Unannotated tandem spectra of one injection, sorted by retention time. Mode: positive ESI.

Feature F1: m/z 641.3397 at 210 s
72.082|7%  127.085|19%  136.076|15%  157.099|13%  162.054|8%  206.119|25%  217.153|22%  233.130|7%  234.115|16%  235.144|36%  236.151|9%  244.098|10%  245.105|6%  261.123|100%  262.128|13%  321.186|6%  360.190|20%  602.018|11%

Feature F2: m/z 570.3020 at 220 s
86.096|10%  117.072|3%  120.081|3%  134.059|22%  136.077|13%  143.117|3%  162.055|100%  163.056|7%  171.114|6%  225.160|25%  226.164|3%  245.188|16%  247.144|22%  271.164|5%  275.141|30%  276.143|9%

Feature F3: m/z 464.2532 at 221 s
464.252|100%

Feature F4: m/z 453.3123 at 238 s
384.254|100%  385.257|27%  453.311|42%

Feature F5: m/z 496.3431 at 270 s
189.020|5%  195.037|5%  207.035|13%  211.023|4%  288.989|5%  336.995|4%  361.070|5%  419.174|6%  493.315|12%  494.324|8%  496.344|100%

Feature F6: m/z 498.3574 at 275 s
495.331|19%  496.343|17%  498.359|100%

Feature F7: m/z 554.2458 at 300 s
463.239|4%  484.252|8%  536.237|14%  537.240|4%  538.238|5%  551.363|5%  554.245|100%

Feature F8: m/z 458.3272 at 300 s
70.065|59%  136.924|4%  378.965|4%  458.326|100%

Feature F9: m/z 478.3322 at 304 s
143.084|4%  453.216|6%  476.316|14%  478.334|100%

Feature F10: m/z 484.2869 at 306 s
395.161|9%  396.161|6%  413.160|12%  427.248|11%  431.176|28%  432.181|5%  443.151|3%  443.226|3%  445.218|4%  449.190|5%  449.229|18%  450.231|4%  479.229|3%  481.350|12%  482.364|7%  484.288|100%

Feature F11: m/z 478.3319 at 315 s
335.231|4%  381.202|7%  397.170|11%  415.177|15%  433.189|39%  434.194|14%  451.204|7%  478.333|100%

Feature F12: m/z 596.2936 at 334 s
576.269|3%  578.272|5%  594.274|25%  596.293|100%

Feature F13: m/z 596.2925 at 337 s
578.281|10%  579.290|7%  580.304|4%  581.275|4%  594.286|17%  596.292|100%

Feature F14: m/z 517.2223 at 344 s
142.938|100%  144.936|5%  357.287|5%  397.267|11%  419.238|3%  425.199|12%  443.203|6%  461.213|3%  517.226|4%

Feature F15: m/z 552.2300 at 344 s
166.088|9%  335.236|13%  395.230|67%  396.229|19%  413.236|100%  414.239|28%  425.206|9%  431.249|39%  432.266|9%  493.194|62%  494.193|22%  495.194|10%  511.202|89%  512.208|45%  529.215|53%  530.218|28%  547.219|13%  548.222|11%

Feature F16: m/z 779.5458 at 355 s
327.267|5%  335.239|5%  337.251|3%  353.247|13%  354.252|4%  355.262|12%  371.258|25%  372.262|5%  373.275|11%  374.277|4%  389.268|100%  390.272|32%  391.278|7%

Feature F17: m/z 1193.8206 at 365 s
413.267|100%  414.270|26%  415.274|4%  605.397|7%  605.898|6%  803.543|14%  804.546|7%

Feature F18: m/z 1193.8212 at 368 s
371.258|5%  411.190|5%  411.251|85%  412.256|32%  413.210|5%  413.265|100%  414.269|31%  431.278|4%  613.359|12%  613.859|17%  614.363|5%  614.858|4%  799.512|6%  800.502|13%  801.512|23%  802.511|13%  803.535|9%  815.474|9%

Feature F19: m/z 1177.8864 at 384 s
339.269|6%  357.280|100%  358.283|27%  359.286|3%  373.274|3%  375.290|17%  376.293|4%  785.592|12%  786.596|6%

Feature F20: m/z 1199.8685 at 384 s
413.267|79%  414.270|23%  415.282|100%  416.286|27%  417.289|4%  433.293|13%  434.296|4%  807.574|17%  808.577|9%

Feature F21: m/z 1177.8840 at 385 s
339.269|6%  355.264|7%  357.280|100%  358.283|29%  359.288|3%  373.274|10%  374.278|4%  375.289|16%  376.294|4%  783.577|4%  784.583|3%  785.590|8%  786.597|4%

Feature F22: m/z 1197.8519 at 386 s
410.757|3%  413.267|100%  414.270|28%  415.282|38%  416.285|8%  433.295|5%  807.573|5%

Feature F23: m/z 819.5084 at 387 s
429.235|63%  430.236|20%  431.248|6%  447.241|93%  448.244|49%  449.252|7%  465.253|34%  466.260|7%  801.473|5%  819.510|100%

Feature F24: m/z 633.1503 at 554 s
223.064|3%  224.063|3%  225.058|2%  267.002|3%  282.046|2%  285.009|2%  287.006|4%  299.062|4%  300.064|2%  301.057|3%  342.017|2%  355.067|4%  356.065|5%  357.069|8%  358.074|3%  361.030|2%  371.101|1%  633.149|100%

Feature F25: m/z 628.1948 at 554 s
167.056|8%  223.064|57%  224.067|9%  225.044|23%  267.001|18%  281.051|25%  285.010|24%  286.013|11%  299.063|39%  300.064|12%  341.018|12%  355.072|100%  356.071|39%  357.066|16%  359.029|15%  371.101|24%  372.100|11%  429.089|7%

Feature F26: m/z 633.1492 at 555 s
223.062|6%  224.059|4%  225.065|4%  226.038|2%  268.992|3%  285.010|4%  287.014|3%  299.062|4%  300.061|4%  355.075|5%  356.069|6%  357.067|13%  358.074|3%  633.148|100%

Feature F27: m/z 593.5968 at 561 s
309.326|20%  310.312|100%  311.315|23%  327.340|30%  328.340|14%  434.303|6%  593.598|5%

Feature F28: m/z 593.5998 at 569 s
282.284|5%  309.326|21%  310.312|100%  311.317|22%  312.319|4%  327.337|28%  328.340|9%  593.593|5%

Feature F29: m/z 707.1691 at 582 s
224.065|1%  225.048|1%  281.052|1%  284.814|1%  285.014|1%  299.067|3%  341.020|1%  342.021|2%  355.067|4%  356.067|4%  357.066|7%  360.027|1%  361.025|2%  372.098|2%  373.089|2%  375.070|1%  431.081|2%  707.168|100%

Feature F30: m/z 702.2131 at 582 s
223.064|42%  225.045|12%  267.002|16%  281.052|21%  285.011|23%  287.008|11%  299.062|40%  300.061|13%  341.018|17%  355.070|100%  356.076|21%  357.070|17%  359.031|29%  360.029|15%  361.027|12%  371.099|19%  372.099|11%  429.088|36%

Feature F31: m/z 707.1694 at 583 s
149.047|2%  223.063|4%  224.065|2%  225.054|2%  283.049|2%  285.014|1%  287.006|2%  299.059|2%  301.061|3%  355.073|6%  356.070|5%  357.072|6%  358.070|4%  359.034|2%  361.023|2%  373.099|2%  431.080|3%  707.169|100%

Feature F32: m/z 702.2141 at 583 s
91.056|11%  223.066|40%  225.040|19%  281.052|39%  285.010|36%  297.082|23%  299.064|36%  300.062|25%  341.016|20%  355.069|100%  356.072|31%  357.067|28%  359.028|33%  360.031|14%  371.103|41%  372.099|19%  429.086|25%  430.092|19%

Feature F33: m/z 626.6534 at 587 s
190.903|9%  272.940|4%  332.960|5%  415.973|5%  416.975|8%  456.987|6%  477.003|7%  478.997|8%  540.011|6%  541.008|17%  542.004|7%  559.024|10%  560.019|4%  622.028|5%  623.031|100%  624.035|70%  624.658|5%  625.020|6%

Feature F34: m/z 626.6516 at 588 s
190.904|5%  292.939|4%  393.969|6%  394.979|4%  414.975|4%  415.974|5%  476.991|8%  477.992|5%  478.993|8%  540.009|5%  541.005|16%  542.009|7%  559.013|11%  560.024|3%  622.025|4%  623.034|100%  624.030|68%  625.041|7%

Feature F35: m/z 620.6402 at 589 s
125.992|4%  269.939|4%  287.948|5%  289.943|6%  290.927|4%  331.956|11%  333.951|4%  351.958|7%  353.960|5%  393.972|20%  413.979|11%  415.972|16%  455.989|21%  475.993|19%  477.989|33%  540.006|100%  541.008|11%  558.017|29%

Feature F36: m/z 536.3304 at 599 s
253.041|48%  254.049|6%  256.262|4%  281.293|20%  282.280|100%  283.285|24%  284.288|5%  299.308|20%  309.106|66%  310.111|16%  318.787|7%  327.116|5%  365.168|94%  366.173|14%  383.182|4%  421.229|19%  422.232|4%  499.273|24%

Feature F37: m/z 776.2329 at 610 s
223.064|30%  225.047|14%  281.051|22%  285.010|28%  299.062|51%  300.063|11%  341.018|25%  355.070|100%  356.070|40%  357.067|28%  359.030|36%  360.026|12%  361.025|10%  371.101|42%  372.101|12%  373.096|10%  415.035|12%  429.089|34%

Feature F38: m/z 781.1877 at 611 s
73.047|5%  223.064|10%  281.053|6%  299.065|5%  300.064|6%  301.060|6%  343.014|5%  355.068|10%  356.071|15%  357.069|16%  358.071|5%  359.031|5%  361.033|6%  372.102|5%  373.101|6%  429.087|4%  431.087|7%  781.188|100%

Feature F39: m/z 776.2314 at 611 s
149.046|12%  223.065|38%  224.063|9%  281.055|22%  285.009|18%  297.085|12%  299.064|25%  300.061|11%  341.019|17%  355.070|100%  356.069|44%  357.068|22%  359.030|31%  371.102|38%  372.099|11%  373.093|10%  429.088|17%  430.088|10%

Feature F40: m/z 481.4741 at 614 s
198.182|8%  225.232|13%  226.218|100%  227.221|20%  243.240|15%  254.248|9%  281.295|20%  282.281|93%  283.281|17%  299.303|12%  309.316|4%  310.314|10%

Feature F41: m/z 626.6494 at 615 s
190.899|8%  269.941|4%  394.971|4%  413.976|5%  456.990|6%  476.997|5%  477.988|5%  478.988|4%  540.012|5%  541.010|15%  542.028|4%  559.023|3%  622.030|5%  623.033|100%  624.035|65%  625.037|10%

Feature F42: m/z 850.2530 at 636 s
223.065|29%  281.050|16%  285.012|24%  297.084|10%  299.063|32%  341.018|18%  355.070|100%  356.072|44%  357.067|23%  359.028|30%  360.027|9%  361.022|10%  371.102|40%  372.100|15%  429.090|31%  430.091|14%  445.123|13%  446.122|9%

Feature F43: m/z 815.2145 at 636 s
149.045|14%  167.055|12%  221.084|24%  225.045|10%  239.093|38%  240.094|11%  266.999|12%  281.049|16%  285.013|20%  299.062|49%  300.059|10%  341.018|14%  355.070|100%  356.071|30%  357.066|22%  359.028|14%  360.028|9%  415.039|20%

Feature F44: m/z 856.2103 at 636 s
223.063|14%  224.065|8%  281.053|9%  285.010|8%  286.007|9%  299.059|8%  301.065|11%  355.068|43%  356.070|35%  357.072|38%  358.068|17%  359.028|11%  359.061|11%  360.032|8%  361.023|19%  371.101|7%  373.096|20%  856.207|100%

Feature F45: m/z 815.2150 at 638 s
149.045|12%  167.055|10%  221.083|20%  225.044|8%  239.095|41%  266.996|9%  281.049|25%  285.008|16%  299.066|29%  300.060|10%  341.017|18%  355.070|100%  356.069|28%  357.069|12%  359.030|14%  360.030|12%  415.040|17%  418.991|9%

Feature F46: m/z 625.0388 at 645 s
477.990|5%  540.007|13%  558.017|4%  622.029|100%  623.032|18%

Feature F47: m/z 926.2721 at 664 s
223.064|20%  281.050|13%  285.011|14%  297.080|9%  299.062|19%  300.064|10%  341.020|18%  355.069|100%  356.069|32%  357.068|23%  359.030|22%  371.102|51%  372.100|21%  373.096|14%  429.090|30%  430.089|15%  431.088|13%  923.014|10%

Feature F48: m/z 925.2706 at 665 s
223.064|18%  281.052|21%  285.011|16%  297.084|9%  299.063|35%  341.019|13%  355.071|100%  356.070|29%  357.069|17%  359.029|32%  361.029|11%  371.101|41%  372.103|13%  373.097|10%  429.091|32%  430.086|13%  445.119|17%  922.013|41%

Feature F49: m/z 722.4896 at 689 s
439.200|6%  495.267|28%  496.269|9%  551.328|31%  552.335|10%  607.391|19%  608.393|11%  663.450|17%  664.458|7%  685.435|100%  686.435|28%

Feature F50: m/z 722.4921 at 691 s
439.206|5%  495.267|21%  496.269|8%  551.329|24%  552.334|9%  607.389|20%  608.391|10%  663.453|17%  664.457|10%  685.436|100%  686.442|31%  687.441|5%

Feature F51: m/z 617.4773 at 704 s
289.949|8%  291.941|6%  309.954|6%  331.953|10%  333.952|5%  351.964|7%  393.969|20%  413.980|17%  455.986|21%  457.979|7%  475.998|23%  477.989|24%  540.006|100%  558.016|30%  559.518|97%  560.520|50%  561.531|7%  615.575|24%

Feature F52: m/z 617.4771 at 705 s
289.942|8%  290.925|7%  331.957|12%  353.948|5%  373.958|5%  393.970|12%  413.982|6%  415.969|9%  455.988|14%  457.981|8%  475.995|12%  477.993|22%  540.009|61%  558.018|25%  559.518|100%  560.522|50%  561.529|8%  615.583|11%

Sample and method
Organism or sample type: Acinonyx jubatus
Acquired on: maXis
Study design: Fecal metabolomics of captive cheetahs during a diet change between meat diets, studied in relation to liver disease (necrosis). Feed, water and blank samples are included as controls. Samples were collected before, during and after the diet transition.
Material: feces
Health: healthy
Time: DAY 4
Treatment: diet change to new meat diet
Method: C18 positive ESI maXis
Title: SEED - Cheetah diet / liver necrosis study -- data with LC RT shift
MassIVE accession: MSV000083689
